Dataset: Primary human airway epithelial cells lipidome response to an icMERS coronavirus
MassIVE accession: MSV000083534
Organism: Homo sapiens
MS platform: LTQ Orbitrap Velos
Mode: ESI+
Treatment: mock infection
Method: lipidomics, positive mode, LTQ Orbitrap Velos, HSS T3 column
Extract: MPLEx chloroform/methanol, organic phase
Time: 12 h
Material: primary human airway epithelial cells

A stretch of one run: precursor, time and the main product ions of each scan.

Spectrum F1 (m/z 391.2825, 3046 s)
strong (>30%): 113.077 148.977 279.111
medium (5-30%): 71.079 166.986 260.999
weak (<5%): 373.321

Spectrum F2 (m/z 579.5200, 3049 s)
strong (>30%): 239.287 240.289 265.290 266.283
medium (5-30%): 121.164 135.116 136.142 149.111 247.254 248.283 267.290 321.397 322.331 323.281 504.659 505.727 561.564
weak (<5%): 522.654

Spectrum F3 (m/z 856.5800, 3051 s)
strong (>30%): 575.559 669.694 671.830 714.654 769.612 795.822 798.795 838.806 839.735
medium (5-30%): 463.417 476.368 540.779 587.542 601.689 627.653 670.667 764.781 780.628 796.829 820.792 828.821 837.520

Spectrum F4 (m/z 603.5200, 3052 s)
strong (>30%): 313.284 314.260 315.270 341.360 342.353 343.328
medium (5-30%): 244.203 272.230 273.315 321.304 585.626 586.580
weak (<5%): 205.187 243.290 245.176 247.246 271.309 345.370 346.383 529.644 543.383 547.618

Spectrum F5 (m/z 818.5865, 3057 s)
strong (>30%): 463.298 516.370 538.397 633.750 635.642 731.565 759.612 800.649 801.769
medium (5-30%): 184.100 336.999 435.305 461.284 479.784 542.404 562.833 564.412 634.598 706.661 740.211 758.856 760.669

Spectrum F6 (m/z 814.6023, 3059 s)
strong (>30%): 184.022 629.636
medium (5-30%): 475.211 476.371 617.564 627.642 628.736 716.696 754.769 756.797 796.806
weak (<5%): 184.996 457.401 525.903 601.711 618.692 686.063 738.556 771.540 779.592 797.775 806.043

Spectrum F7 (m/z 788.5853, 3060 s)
strong (>30%): 184.015 603.596
medium (5-30%): 602.586 730.769 770.692 771.719
weak (<5%): 185.039 575.743 601.608 647.801 730.070 745.667

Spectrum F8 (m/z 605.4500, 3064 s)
strong (>30%): 265.218 266.214 321.260 322.391 530.563
medium (5-30%): 135.090 149.140 151.134 163.199 191.143 247.200 248.175 267.266 303.288 323.376 343.414 531.602 548.731 549.461 586.715 587.601 588.613

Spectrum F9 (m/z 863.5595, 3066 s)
strong (>30%): 778.635
medium (5-30%): 283.017 283.964 581.365 603.663 748.676 803.687 805.681 827.656 845.646
weak (<5%): 285.037 286.094 499.287 580.549 582.011 601.615 602.746 621.571 782.105 794.204 842.459 846.751

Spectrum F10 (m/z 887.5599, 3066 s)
strong (>30%): 283.018
medium (5-30%): 95.085 203.052 265.007 284.021 285.023 605.540
weak (<5%): 96.088 97.100 109.101 121.101 135.117 265.251 604.535 627.532

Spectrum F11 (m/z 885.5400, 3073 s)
strong (>30%): 283.069 603.614 625.611
medium (5-30%): 643.641
weak (<5%): 265.005 621.473

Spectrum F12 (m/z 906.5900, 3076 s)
strong (>30%): 286.925
medium (5-30%): 625.360 889.744
weak (<5%): 268.981 287.754 463.285 582.598 601.518 643.653 848.487 871.718 888.837

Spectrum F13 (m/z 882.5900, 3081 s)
strong (>30%): 286.976
medium (5-30%): 283.116 288.008 289.078 577.719 601.619 623.569 795.803 797.641 824.801 864.718 874.009
weak (<5%): 577.005 578.568 625.709 627.508 720.728 741.618 752.563 780.195 808.743 823.088

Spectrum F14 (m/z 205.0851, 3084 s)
strong (>30%): 149.026 163.007 164.098 187.148
medium (5-30%): 117.146 123.153 135.166 145.125 176.188 177.160 188.182
weak (<5%): 91.124 114.147 121.145

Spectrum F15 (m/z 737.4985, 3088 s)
strong (>30%): 679.520
medium (5-30%): 184.077 185.073 552.649 596.666 677.740 678.654 680.420 694.541 719.598
weak (<5%): 481.412 595.676 624.596 625.782 639.615 681.364 691.544 693.671 702.624 720.605

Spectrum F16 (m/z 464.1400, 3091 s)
strong (>30%): 343.014 361.024
medium (5-30%): 149.044 151.041 167.055 342.015 359.027 360.028 431.085
weak (<5%): 150.043 169.051 223.062 225.044 227.038 341.015 344.992

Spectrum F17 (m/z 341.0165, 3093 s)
strong (>30%): 324.986 341.017
weak (<5%): 91.057 326.962

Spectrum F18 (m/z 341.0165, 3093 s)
strong (>30%): 324.985
medium (5-30%): 323.333 326.000
weak (<5%): 322.244

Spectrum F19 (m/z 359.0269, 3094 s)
strong (>30%): 341.156
medium (5-30%): 203.240 231.191 232.250 256.238 260.327 269.251 271.216 272.015 285.284 298.175 323.310 331.323 342.113
weak (<5%): 146.154 151.115 175.135 185.112 259.317 270.227 283.304 342.743

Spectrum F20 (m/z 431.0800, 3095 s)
strong (>30%): 343.014 361.025
medium (5-30%): 149.044 151.041 167.055 326.983 341.016 342.017 359.027 360.028 431.085
weak (<5%): 150.043 169.051 225.042 227.038 344.994

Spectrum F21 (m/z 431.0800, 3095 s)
strong (>30%): 342.069 343.001
medium (5-30%): 341.054 343.657
weak (<5%): 360.971

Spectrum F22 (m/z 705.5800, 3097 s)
strong (>30%): 184.073
medium (5-30%): 185.077 186.077
weak (<5%): 124.999

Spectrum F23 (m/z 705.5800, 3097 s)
strong (>30%): 184.016
medium (5-30%): 185.013 185.980 686.632 687.633

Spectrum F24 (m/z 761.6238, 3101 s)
strong (>30%): 184.048 575.626 576.609 620.650 703.840
medium (5-30%): 185.109 281.180 282.013 430.222 506.209 522.526 589.641 608.992 626.663 718.652 725.845 743.643 744.717
weak (<5%): 342.061 523.444 692.812 734.904

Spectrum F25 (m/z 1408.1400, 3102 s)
strong (>30%): 703.677 704.676 705.656 886.726 887.748 888.743
weak (<5%): 685.706 686.670 717.627 718.667

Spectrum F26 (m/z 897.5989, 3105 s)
strong (>30%): 282.974 637.640 703.710 756.694 879.798
medium (5-30%): 286.149 356.799 357.845 503.468 568.843 615.934 638.555 644.684 712.942 778.708 779.678 790.753 838.546 839.830 864.823 865.897 880.718

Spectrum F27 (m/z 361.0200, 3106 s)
strong (>30%): 300.901 317.241 343.358
medium (5-30%): 84.070 137.163 165.181 171.165 177.153 211.206 215.208 250.163 259.192 260.273 263.195 273.296 302.183 304.282 316.360 319.360 324.325 333.284 342.259

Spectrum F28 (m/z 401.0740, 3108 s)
strong (>30%): 371.419
medium (5-30%): 256.268 299.182 300.230 301.288 311.362 341.292 343.261 382.356 383.335 384.293
weak (<5%): 163.144 171.124 199.041 268.211 283.257 329.733 340.369 356.400 358.290

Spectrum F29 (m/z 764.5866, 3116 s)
strong (>30%): 579.621 706.645
medium (5-30%): 577.630 578.733 623.660
weak (<5%): 580.391 725.812 734.911

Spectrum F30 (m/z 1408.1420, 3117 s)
strong (>30%): 703.719 704.691 706.656 707.638 889.670 890.705
medium (5-30%): 705.786 720.751 721.673
weak (<5%): 685.770 717.727 718.701 886.740 887.783

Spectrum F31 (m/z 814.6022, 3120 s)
strong (>30%): 629.645 729.654
medium (5-30%): 183.992 627.659 628.739 796.759
weak (<5%): 423.272 424.926 504.098 601.624 631.355 643.655 670.323 672.247 673.723 687.119 697.742 731.164 755.646

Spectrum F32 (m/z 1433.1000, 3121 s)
strong (>30%): 703.708 726.684 729.663 730.649 913.734
medium (5-30%): 542.572 543.622 666.682 667.680 668.635 670.596 725.690 727.664 728.624 744.679 913.036
weak (<5%): 544.599 546.618 669.505 731.485 854.682 1079.706

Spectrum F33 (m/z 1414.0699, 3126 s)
strong (>30%): 706.686 707.659
medium (5-30%): 708.639 720.672 721.689 890.779
weak (<5%): 722.674 889.791 891.824 1354.200 1355.301

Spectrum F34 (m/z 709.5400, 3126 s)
strong (>30%): 184.073 185.076
medium (5-30%): 186.077
weak (<5%): 124.999 187.081

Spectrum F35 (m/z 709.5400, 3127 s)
strong (>30%): 184.060 185.083
medium (5-30%): 186.076

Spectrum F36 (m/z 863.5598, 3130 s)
strong (>30%): 603.698 778.704 845.856
medium (5-30%): 473.002 521.532 538.708 632.568 678.801 706.739 707.697 728.583 731.755 746.827 804.630 805.668 806.758 812.639 818.666 831.905 832.767 847.016 855.379

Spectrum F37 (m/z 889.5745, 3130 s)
strong (>30%): 184.073
medium (5-30%): 146.981 283.019 285.022 621.496 706.537
weak (<5%): 106.074 188.847 236.908 247.003 286.030 309.981 311.786 326.310 332.996 358.800 558.706 653.623 716.717

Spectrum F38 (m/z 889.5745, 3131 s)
strong (>30%): 629.657 706.700 728.665 804.793 871.614
medium (5-30%): 533.499 581.327 607.529 625.524 669.718 704.831 720.934 729.739 741.488 745.776 790.215 805.636 829.888 831.697 845.940 853.820 863.221

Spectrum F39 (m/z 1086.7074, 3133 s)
strong (>30%): 600.672 924.885
medium (5-30%): 582.671 762.831 924.230 1068.777
weak (<5%): 478.544 733.196 735.198 752.665 804.787 824.922 896.219 918.813 925.519 958.293 972.337 1027.135 1028.905 1056.943 1069.981

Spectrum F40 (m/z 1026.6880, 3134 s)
strong (>30%): 540.626 864.740
medium (5-30%): 522.720 702.767
weak (<5%): 701.954 863.490 1008.876

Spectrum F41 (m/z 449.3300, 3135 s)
strong (>30%): 431.439 433.131
medium (5-30%): 141.092 142.057 289.184 290.138 291.183 391.311 413.440 432.484
weak (<5%): 137.109 149.136 151.191 189.226 207.173 239.182 308.212 309.243 323.336 347.348 373.411 389.454

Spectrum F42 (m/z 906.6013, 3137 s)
strong (>30%): 286.937
medium (5-30%): 623.390 643.704 728.717 888.903 889.745
weak (<5%): 268.941 429.111 461.349 625.328 627.417 706.645 744.596 821.622 846.653 847.665 848.781

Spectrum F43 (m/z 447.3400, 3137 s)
strong (>30%): 149.023 361.025
medium (5-30%): 149.045 343.014 359.027 360.026
weak (<5%): 106.903 167.034 167.055 225.041 341.017 431.086

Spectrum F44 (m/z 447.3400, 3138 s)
strong (>30%): 141.072 289.067 431.105
medium (5-30%): 85.080 99.077 307.165
weak (<5%): 149.044 343.007 431.973

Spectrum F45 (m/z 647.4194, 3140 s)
strong (>30%): 535.295 591.358 647.421
medium (5-30%): 339.288 340.292 479.233

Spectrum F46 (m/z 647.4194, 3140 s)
strong (>30%): 591.442
medium (5-30%): 308.199 309.214 339.308 340.313 535.369 629.610
weak (<5%): 592.502

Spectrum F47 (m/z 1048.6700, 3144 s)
strong (>30%): 886.755 887.771

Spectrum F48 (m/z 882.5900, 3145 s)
strong (>30%): 287.013 603.561 795.739 825.044 864.775
medium (5-30%): 282.971 572.844 626.446 629.358 697.678 706.780 720.771 728.731 739.653 758.725 797.702 802.182 820.721 823.860 845.614 863.290 865.776

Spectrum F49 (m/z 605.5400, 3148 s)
strong (>30%): 265.277 266.251 341.352 342.328 343.334 587.622
medium (5-30%): 245.205 246.245 247.290 263.303 264.313 267.233 319.358 320.353 321.313 322.359 340.288 530.708 531.698 545.620 548.661 549.590

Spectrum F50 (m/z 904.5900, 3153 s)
strong (>30%): 754.761 755.773 819.674 886.586 887.756
medium (5-30%): 287.007 575.667 604.283 674.375 710.909 763.743 784.660 787.307 802.895 806.741 811.115 817.708 818.726 827.752 844.650 846.757 868.778

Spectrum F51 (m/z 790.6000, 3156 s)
strong (>30%): 605.674
medium (5-30%): 603.672 604.704 732.676
weak (<5%): 606.591

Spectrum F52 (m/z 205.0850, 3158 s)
strong (>30%): 104.070 149.052 163.066
medium (5-30%): 101.083 105.043 116.137 121.149 134.986 151.174 164.064 164.909 169.123 177.194 187.225 188.209
weak (<5%): 93.085 107.009 109.092 131.171 161.196 171.185

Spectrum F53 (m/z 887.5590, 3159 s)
strong (>30%): 283.018 284.021
medium (5-30%): 184.074 285.023 341.304 605.538 627.531
weak (<5%): 95.086 104.893 143.840 146.982 148.009 177.010 260.969 316.122 334.911 445.875 603.534 604.537 634.209 666.485 819.030

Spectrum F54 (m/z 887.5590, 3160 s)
strong (>30%): 627.630
medium (5-30%): 282.981 284.047 605.723 626.775 725.729 756.654 869.636
weak (<5%): 285.078 341.352 343.344 603.496 604.635 628.708 645.739 702.877 829.832 852.776 880.306

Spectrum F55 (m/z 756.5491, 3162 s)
strong (>30%): 184.046
medium (5-30%): 696.578 697.633
weak (<5%): 184.775 572.576 573.564 695.642

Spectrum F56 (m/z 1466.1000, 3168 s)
strong (>30%): 732.701 733.656
medium (5-30%): 734.628 746.688 747.708 916.720
weak (<5%): 748.685 915.762 1406.241 1407.236

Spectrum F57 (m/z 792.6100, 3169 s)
strong (>30%): 733.557
medium (5-30%): 607.654 609.599 647.616 734.787 754.682 755.752 774.868
weak (<5%): 184.142 493.588 509.607 605.453 616.539 634.568 682.625 746.692 749.007 749.830 758.733 775.816

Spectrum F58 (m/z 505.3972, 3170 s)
strong (>30%): 487.517
medium (5-30%): 220.956 417.243 421.444 445.449 446.417 447.476 449.365 459.503 461.514 463.493 469.679 488.469 496.746
weak (<5%): 175.153 281.130 282.022 283.168 290.779 393.397 431.528 475.513

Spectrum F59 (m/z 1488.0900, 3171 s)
strong (>30%): 732.676 754.683 755.690 756.666
medium (5-30%): 571.576 572.558 695.569 696.583 746.692 747.679 770.789
weak (<5%): 573.579 697.596 748.739 915.791 939.795 1121.752 1429.235

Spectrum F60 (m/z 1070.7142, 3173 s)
strong (>30%): 584.617 908.802
medium (5-30%): 566.664 585.240 746.617 908.171 1052.872
weak (<5%): 498.341

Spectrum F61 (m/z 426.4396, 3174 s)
strong (>30%): 408.448 409.446
medium (5-30%): 128.109 272.302 366.439 370.396 384.413 390.405 398.454
weak (<5%): 111.067 209.200 239.201 307.799 323.134 352.342 365.283 380.430 382.405 383.365 410.459 416.899 417.948

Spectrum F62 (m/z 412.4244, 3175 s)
strong (>30%): 301.154 395.418
medium (5-30%): 241.280 325.231 339.360 340.992 351.336 352.404 364.880 376.323 401.943
weak (<5%): 142.024 217.096 268.333 281.205 295.317 323.283 334.364 355.377 368.394 381.793 403.445

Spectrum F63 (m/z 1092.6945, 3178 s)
strong (>30%): 930.861 931.826
